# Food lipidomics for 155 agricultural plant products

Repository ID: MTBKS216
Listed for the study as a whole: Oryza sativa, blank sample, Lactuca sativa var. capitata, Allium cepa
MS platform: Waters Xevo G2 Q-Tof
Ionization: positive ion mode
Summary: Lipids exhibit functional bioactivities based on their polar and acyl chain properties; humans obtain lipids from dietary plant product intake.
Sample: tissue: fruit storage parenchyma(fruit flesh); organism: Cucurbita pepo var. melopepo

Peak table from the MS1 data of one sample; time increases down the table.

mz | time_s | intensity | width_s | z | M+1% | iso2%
129.107 | 812 | 9.2e2 | 4 | - | - | -
267.143 | 812 | 6.8e2 | 8 | - | - | -
237.169 | 813 | 5.2e2 | 3 | - | - | -
145.987 | 814 | 7.2e2 | 23 | - | - | -
251.182 | 816 | 7.1e2 | 4 | - | - | -
193.143 | 816 | 5.6e2 | 6 | - | - | -
133.092 | 817 | 7.6e2 | 3 | - | - | -
228.191 | 818 | 9.7e2 | 3 | - | - | -
195.124 | 818 | 4.7e2 | 19 | - | - | -
155.978 | 819 | 5.5e2 | 3 | - | - | -
170.131 | 819 | 1.4e3 | 19 | - | - | -
171.149 | 819 | 1.0e3 | 9 | - | - | -
267.147 | 820 | 9.1e2 | 16 | - | - | -
190.953 | 820 | 1.1e3 | 5 | - | - | -
135.102 | 821 | 1.2e3 | 3 | - | - | -
188.959 | 822 | 1.6e3 | 17 | 1 | 13 | -
139.051 | 822 | 1.5e3 | 11 | - | - | -
163.131 | 822 | 4.6e2 | 4 | - | - | -
156.072 | 823 | 4.5e2 | 6 | - | - | -
134.116 | 824 | 5.3e2 | 5 | - | - | -
145.988 | 825 | 5.5e2 | 4 | - | - | -
228.190 | 826 | 7.2e2 | 4 | - | - | -
228.200 | 827 | 9.5e2 | 5 | - | - | -
241.200 | 829 | 5.0e2 | 3 | - | - | -
135.105 | 829 | 4.8e2 | 7 | - | - | -
195.131 | 830 | 4.7e2 | 7 | - | - | -
251.185 | 831 | 7.8e2 | 4 | - | - | -
157.130 | 831 | 5.0e2 | 5 | - | - | -
228.195 | 832 | 1.2e3 | 16 | - | - | -
188.962 | 832 | 1.0e3 | 4 | - | - | -
171.146 | 833 | 1.4e3 | 8 | - | - | -
171.133 | 833 | 4.8e2 | 4 | - | - | -
177.059 | 833 | 4.5e2 | 4 | - | - | -
171.150 | 833 | 1.1e3 | 6 | - | - | -
129.103 | 835 | 9.1e2 | 6 | - | - | -
207.160 | 835 | 5.0e2 | 2 | - | - | -
105.954 | 835 | 4.7e2 | 6 | - | - | -
139.053 | 837 | 1.4e3 | 6 | - | - | -
171.154 | 837 | 6.0e2 | 3 | - | - | -
130.159 | 837 | 5.9e2 | 4 | - | - | -
